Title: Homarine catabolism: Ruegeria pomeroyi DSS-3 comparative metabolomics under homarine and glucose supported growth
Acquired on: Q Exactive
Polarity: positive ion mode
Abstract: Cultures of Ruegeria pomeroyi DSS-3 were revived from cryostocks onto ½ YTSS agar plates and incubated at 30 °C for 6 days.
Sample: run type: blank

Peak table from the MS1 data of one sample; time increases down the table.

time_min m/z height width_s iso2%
17.60 226.9364 2.2e4 142 -
17.61 223.9545 1.5e4 104 -
17.65 156.0768 3.8e4 150 -
17.71 352.2592 2.6e4 78 -
17.73 101.1159 1.6e4 91 -
17.74 62.9825 1.3e5 50 -
17.77 441.9014 2.0e4 7 -
17.79 479.8614 1.5e4 15 -
17.82 154.9902 1.1e5 4 -
17.82 156.9907 1.0e5 6 -
17.82 87.0923 6.0e4 4 -
17.82 117.0662 4.5e4 5 -
17.82 179.0353 3.8e4 5 -
17.82 111.0920 3.5e4 5 -
17.82 162.0087 2.9e4 84 -
17.82 117.1026 2.3e4 8 -
17.82 154.0972 2.1e4 7 -
17.82 128.0820 1.9e4 11 -
17.82 129.1024 1.7e4 6 -
17.85 111.0686 1.1e5 196 -
17.87 131.1180 2.1e4 44 -
17.89 382.8768 1.8e4 26 -
18.06 158.0772 3.7e4 153 -
18.08 112.0621 4.8e4 14 -
18.08 219.9892 1.5e4 82 -
18.11 96.0561 2.4e4 24 -
18.11 108.0571 1.6e4 35 -
18.13 73.0403 7.4e4 447 -
18.13 120.0559 2.1e4 15 -
18.13 199.0059 1.6e4 33 -
18.13 341.9420 1.5e4 28 -
18.16 318.1120 1.7e4 52 -
18.16 180.1019 1.4e4 18 -
18.17 100.0761 1.0e5 163 -
18.19 60.0674 4.6e4 266 -
18.20 167.1067 1.6e4 95 -
18.20 221.0709 1.4e4 45 -
18.22 212.1436 1.5e4 122 -
18.22 298.9089 1.4e4 23 -
18.24 402.8835 1.8e4 15 -
18.24 86.0970 1.4e4 43 -
18.25 322.9100 3.4e4 196 -
18.25 214.1801 1.4e4 60 -
18.28 94.0456 7.6e4 185 -
18.28 186.1853 1.7e4 129 -
18.28 422.8691 1.6e4 109 -
18.30 334.0894 1.7e4 31 -
18.32 124.0413 1.1e5 210 -
18.32 396.9160 4.3e4 217 -
18.32 474.8933 2.3e4 132 -
18.36 183.0780 1.4e4 25 -
18.38 101.0350 1.5e4 40 -
18.49 457.8787 2.0e4 100 -
18.51 119.0835 1.5e4 49 -
18.59 400.8874 5.9e4 248 -
18.67 148.0609 1.8e4 66 -
18.68 62.9825 1.0e5 92 -
18.70 401.8866 1.9e4 84 -
18.72 269.1251 1.3e5 63 -
18.73 125.1075 1.4e4 59 -
18.80 126.0915 1.5e4 24 -
18.80 395.9194 1.4e4 86 -
18.84 101.0714 1.4e5 62 -
18.88 320.9689 1.8e4 108 -
18.92 89.0351 2.1e4 28 -
18.99 136.1121 1.0e5 232 -
18.99 124.0871 2.9e4 153 -
19.02 229.0723 1.5e4 64 -
19.08 140.0818 3.4e4 74 -
19.10 119.0834 1.5e4 59 -
19.12 95.0443 2.5e4 13 -
19.12 93.0408 1.5e4 61 -
19.16 77.0426 2.0e4 59 -
19.23 94.0656 1.6e5 43 -
19.24 391.9605 5.1e4 186 -
19.31 94.0656 1.6e5 17 -
19.33 140.0212 5.4e4 281 -
19.39 216.0952 1.5e4 37 -
19.39 199.0060 1.4e4 19 -
19.44 125.0380 1.3e5 237 -
19.44 469.9379 2.1e4 142 -
19.53 94.0456 7.5e4 90 -
19.55 101.1078 2.5e4 200 -
19.57 143.0484 3.6e4 216 -
19.60 60.0673 3.4e4 16 -
19.65 75.0560 1.3e5 135 -
19.68 125.0380 1.2e5 15 -
19.68 147.1128 1.7e4 24 -
19.69 199.0059 1.5e4 19 -
19.71 164.1282 2.3e4 26 -
19.85 60.0673 3.8e4 12 -
19.85 169.1223 1.5e4 19 -
19.97 94.5463 1.4e4 15 -
20.00 60.0673 3.7e4 8 -
20.00 244.9329 2.3e4 115 -
20.03 154.9902 3.6e4 8 -
20.03 286.2487 2.9e4 255 -
20.03 156.9907 2.3e4 6 -
20.09 217.9501 1.5e4 20 -
20.13 101.9846 1.6e4 30 -
20.19 60.0673 4.3e4 21 -
20.21 82.0143 4.0e4 244 -
20.22 67.0424 1.4e4 44 -
20.24 167.0472 2.1e4 70 -
20.24 304.9912 1.7e4 81 -
20.24 128.0708 1.6e4 81 -
20.25 144.1383 1.8e4 17 -
20.37 138.1051 1.9e4 11 -
20.46 422.8690 1.5e4 139 -
20.48 112.1124 4.8e4 414 -
20.49 73.0403 8.9e4 128 -
20.49 195.0652 1.6e4 89 -
20.51 175.1190 1.3e5 30 -
20.51 140.0818 4.9e4 131 -
20.51 167.1035 4.2e4 26 -
20.51 155.1066 1.7e4 133 -
20.51 318.9388 1.6e4 20 -
20.51 214.1802 1.5e4 14 -
20.52 187.1315 3.1e4 25 -
20.52 122.0846 2.8e4 32 -
20.52 153.9577 1.5e4 13 -
20.52 379.9008 1.5e4 31 -
20.52 150.1026 1.4e4 32 -
20.54 184.1302 8.0e4 31 -
20.54 399.8907 1.8e4 81 -
20.56 95.0496 7.4e4 194 -
20.59 100.0761 1.1e5 69 -
20.59 229.1170 2.8e4 26 -
20.59 247.0892 2.1e4 21 -
20.59 75.0763 1.7e4 24 -
20.60 62.0494 2.1e4 50 -
20.60 137.0501 1.6e4 31 -
20.60 192.0618 1.6e4 30 -
20.62 207.1092 8.9e4 28 -
20.62 138.1053 4.7e4 15 -
20.62 60.0673 3.7e4 14 -
20.62 229.0910 3.4e4 20 -
20.62 264.1006 1.8e4 32 -
20.64 248.1230 2.8e4 22 -
20.64 120.0558 1.6e4 15 -
20.67 125.0380 1.4e5 64 -
20.67 138.1053 4.2e4 14 -
20.67 159.0304 1.6e4 76 -
20.71 229.0723 1.5e4 47 -
20.75 166.0499 1.6e4 289 -
20.80 143.0484 3.9e4 63 -
20.80 198.9495 1.5e4 14 -
20.80 122.0602 1.4e4 8 -
20.83 60.0673 3.2e4 5 -
20.84 536.1651 1.5e4 23 -
20.88 62.9825 9.6e4 69 -
20.88 139.0754 1.6e4 172 -
20.89 89.0351 1.6e4 28 -
20.91 60.0673 3.6e4 10 -
20.91 208.0393 1.5e4 16 -
20.91 223.9449 1.4e4 20 -
20.92 216.0953 2.1e4 80 -
20.94 100.0761 1.0e5 30 -
20.95 382.8768 1.5e4 54 -
21.00 441.9015 1.6e4 62 -
21.02 150.0267 3.8e4 235 -
21.08 60.0674 3.6e4 23 -
21.10 61.0679 1.7e4 116 -
21.11 402.8831 1.4e4 54 -
21.15 119.0837 1.4e4 11 -
21.18 143.0484 4.5e4 56 -
21.23 62.9825 1.0e5 34 -
21.24 92.0374 1.6e5 89 -
21.26 95.0443 1.6e4 24 -
21.34 184.0373 1.6e4 68 -
21.40 125.0380 1.3e5 46 -
21.40 336.3259 2.2e4 8 -
21.40 274.2739 1.9e4 6 -
21.40 420.3316 1.4e4 29 -
21.42 179.0352 1.6e4 31 -
21.42 151.0968 1.4e4 11 -
21.43 300.9428 1.6e4 56 -
21.46 259.9162 1.9e4 60 -
21.46 185.9406 1.7e4 45 -
21.48 183.9393 1.6e4 45 -
21.53 222.9654 2.7e4 59 -
21.53 178.0580 1.9e4 197 -
21.56 154.1226 1.8e4 77 -
21.56 185.1173 1.4e4 9 -
21.58 112.0621 4.7e4 13 -
21.59 199.9495 1.8e4 43 -
21.61 120.0558 2.1e4 13 -
21.62 277.0980 1.8e4 30 -
21.66 60.0674 4.1e4 84 -
21.66 240.9566 1.6e4 117 -
21.69 123.0554 4.7e4 39 -
21.69 150.0914 1.8e4 50 -
21.72 131.1180 1.5e4 10 -
21.73 370.9819 1.6e4 32 -
21.75 88.0762 1.2e5 196 -
21.75 234.1336 1.5e4 93 -
21.75 334.0895 1.5e4 57 -
21.78 61.0485 1.6e5 267 -
21.78 105.0427 3.4e4 36 -
21.80 62.9825 1.1e5 12 -
21.80 168.9460 3.0e4 127 -
21.81 219.9295 1.6e4 37 -
21.83 299.9427 1.8e4 23 -
21.83 151.0969 1.5e4 76 -
21.83 140.9591 1.5e4 61 -
21.86 277.9250 1.5e4 9 -
21.86 373.9458 1.5e4 18 -
21.91 216.0952 2.2e4 25 -
21.92 223.9449 1.4e4 122 -
21.97 175.0536 1.5e4 127 -
22.02 140.0818 4.2e4 13 -
22.10 256.1008 1.6e4 29 -
22.13 125.0380 1.4e5 21 -
22.15 99.0445 1.4e4 77 -
22.16 255.0975 1.1e5 39 -
22.18 123.0554 1.1e5 51 -
22.21 223.0965 1.0e5 549 -
22.21 119.0823 2.1e4 6 -
22.23 73.0403 1.1e5 114 -
22.23 234.9177 2.0e4 63 -
22.23 120.0907 2.0e4 411 -
22.23 140.9590 1.5e4 31 -
22.24 346.9819 1.6e4 42 -
22.35 177.0546 1.2e5 645 -
22.37 216.0955 2.4e4 20 -
22.39 199.1693 1.6e4 39 -
22.45 131.1180 1.5e4 16 -
22.47 224.0997 1.6e4 49 -
22.51 188.1282 1.6e4 90 -
22.53 149.0597 1.8e4 114 -
22.53 95.0443 1.6e4 77 -
22.59 75.0560 1.6e5 148 -
22.59 87.0923 1.4e5 4 -
22.59 89.0715 5.5e4 4 -
22.59 76.0764 3.0e4 4 -
22.59 89.0351 2.6e4 6 -
22.59 117.1025 1.9e4 10 -
22.59 100.0874 1.9e4 14 -
22.64 73.0403 1.1e5 5 -
22.64 143.0484 4.4e4 58 -
22.66 294.9724 1.5e4 118 -
22.70 74.0607 1.3e5 234 -
22.70 92.0374 1.2e5 32 -
22.77 139.0502 1.5e4 71 -
22.77 96.0813 1.5e4 81 -
22.78 198.9496 1.6e4 68 -
22.83 452.8809 1.5e4 80 -
22.86 375.9374 3.2e4 86 -
22.91 234.9177 1.6e4 21 -
22.96 60.0673 3.3e4 14 -
22.97 280.9836 1.9e4 80 -
23.00 176.1394 7.1e4 59 -
23.00 87.0923 6.6e4 4 -
23.00 179.0353 3.6e4 4 -
23.02 120.9725 1.1e5 133 -
23.02 183.0284 2.3e4 40 -
23.05 226.9364 2.9e4 76 -
23.05 140.9714 1.6e4 42 -
23.10 196.9750 1.6e4 20 -
23.12 121.9733 2.0e4 54 -
23.12 136.9465 1.7e4 146 -
23.13 153.9578 1.4e4 114 -
23.15 187.9447 1.6e4 84 -
23.15 125.0447 1.4e4 44 -
23.16 199.0059 2.6e4 29 -
23.18 166.0709 1.9e4 64 -
23.18 137.9806 1.8e4 61 -
23.18 94.5464 1.5e4 50 -
23.19 211.9520 3.3e4 89 -
23.19 325.9603 1.5e4 30 -
23.21 60.0673 3.0e4 23 -
23.21 437.9250 2.4e4 47 -
23.21 256.9834 2.4e4 62 -
23.21 192.0617 1.9e4 61 -
23.21 182.0314 1.9e4 43 -
23.21 337.9401 1.6e4 26 -
23.22 112.0621 4.4e4 16 -
23.22 203.0067 4.2e4 63 -
23.22 218.9841 3.8e4 55 -
23.22 140.0167 2.2e4 15 -
23.22 237.9873 1.9e4 24 -
23.22 283.9538 1.8e4 47 -
23.22 260.9974 1.6e4 52 -
23.22 86.0970 1.6e4 8 -
23.24 272.1426 6.0e4 137 -
23.24 96.0449 4.9e4 84 -
23.24 313.0001 2.4e4 26 -
23.24 164.1435 1.5e4 13 -
23.26 219.9892 2.9e4 39 -
23.26 296.9259 2.2e4 69 -
23.26 197.9719 1.9e4 30 -
23.26 153.0328 1.7e4 46 -
23.26 139.0978 1.5e4 5 -
23.27 237.0009 3.9e4 27 -
23.27 161.9988 3.0e4 174 -
23.27 221.0232 2.8e4 44 -
23.27 127.0503 1.8e4 30 -
23.27 259.0083 1.7e4 63 -
23.27 219.9295 1.7e4 47 -
23.27 157.9795 1.5e4 30 -
23.27 158.0149 1.4e4 32 -
23.29 245.1318 4.7e4 23 -
23.29 219.9828 2.9e4 86 -
23.29 359.9218 1.9e4 13 -
23.29 318.1119 1.8e4 59 -
23.30 201.9727 2.2e4 50 -
23.30 199.9963 1.8e4 35 -
23.30 156.9827 1.5e4 25 -
23.32 268.8933 3.5e4 143 -
23.32 167.0677 2.2e4 29 -
23.32 370.9818 2.0e4 37 -
23.32 267.9765 1.5e4 36 -
23.32 213.0773 1.5e4 15 -
23.32 179.9967 1.5e4 36 -
23.33 297.9600 4.1e4 64 -
23.33 157.0859 1.8e4 25 -
23.33 300.9655 1.7e4 32 -
23.35 217.9501 3.3e4 61 -
23.35 453.9026 3.1e4 46 -
23.35 215.9734 2.2e4 31 -
23.35 164.9300 2.1e4 69 -
23.35 239.9321 2.1e4 49 -
23.35 223.9545 2.0e4 59 -
23.35 220.9252 1.6e4 87 -
23.36 122.9700 2.1e4 61 -
23.36 76.0763 1.9e4 8 -
23.36 97.0513 1.5e4 26 -
23.38 103.0869 1.6e5 6 -
23.38 231.9828 2.8e4 40 -
23.38 120.0558 1.8e4 32 -
23.40 141.0139 1.4e4 25 -
23.41 144.0429 1.8e4 37 -
23.43 274.9942 2.5e4 42 -
23.43 172.9584 2.0e4 38 -
23.43 187.9781 2.0e4 32 -
23.44 116.0022 1.4e5 38 -
23.44 374.9032 2.5e4 79 -
23.44 198.0088 2.2e4 41 -
23.44 418.8931 2.1e4 89 -
23.44 199.1804 1.8e4 22 -
23.44 199.0534 1.7e4 14 -
23.44 219.9294 1.6e4 16 -
23.46 142.9481 3.4e4 88 -
23.46 169.1222 1.6e4 30 -
23.46 259.9632 1.5e4 9 -
23.47 86.0606 1.0e5 264 -
23.47 452.8813 2.3e4 21 -
23.47 95.0443 2.0e4 29 -
23.47 256.1655 1.6e4 16 -
23.47 163.0753 1.5e4 23 -
23.49 256.9758 1.6e4 70 -
23.52 346.9818 3.0e4 56 -
23.54 92.0374 3.7e4 15 -
23.54 167.0927 2.0e4 9 -
23.54 158.1176 1.8e4 36 -
23.55 311.9447 2.6e4 30 -
23.57 185.9405 2.1e4 32 -
23.57 181.1223 1.5e4 9 -
23.58 181.9388 5.8e4 28 -
23.58 199.9495 2.5e4 43 -
23.58 188.9416 2.3e4 67 -
23.58 145.9343 1.8e4 69 -
23.58 95.0401 1.5e4 10 -
23.60 373.9452 1.8e4 60 -
23.60 318.1119 1.6e4 19 -
23.62 86.0606 1.1e5 7 -
23.65 334.0895 1.9e4 43 -
23.65 259.9161 1.6e4 28 -
23.66 378.9007 3.0e4 47 -
23.66 183.9393 1.9e4 44 -
23.66 239.0275 1.7e4 55 -
23.66 128.0194 1.6e4 8 -
23.68 179.0352 3.0e4 30 -
23.70 238.0349 2.2e4 48 -
23.70 187.9779 1.6e4 23 -
23.70 300.9765 1.5e4 27 -
23.70 125.0446 1.5e4 17 -
23.71 281.9208 2.0e4 36 -
23.71 139.0502 1.6e4 9 -
23.71 156.1019 1.6e4 13 -
23.71 362.9275 1.4e4 12 -
23.73 77.0394 3.3e4 44 -
23.73 277.0979 2.6e4 39 -
23.73 257.9676 2.1e4 76 -
23.73 61.0510 1.5e4 11 -
23.74 131.9743 1.8e4 23 -
23.74 126.0915 1.5e4 12 -
23.76 200.0341 2.5e4 45 -
23.76 344.9552 2.0e4 57 -
23.76 278.9949 2.0e4 15 -
23.76 123.9639 1.7e4 17 -
23.76 172.0968 1.6e4 21 -
23.76 239.9321 1.5e4 17 -
23.76 88.0398 1.4e4 11 -
23.76 237.9873 1.4e4 7 -
23.78 188.1281 2.0e4 19 -
23.78 156.9827 1.6e4 9 -
23.78 197.9719 1.6e4 16 -
23.78 142.0863 1.4e4 24 -
23.79 121.9664 1.6e4 10 -
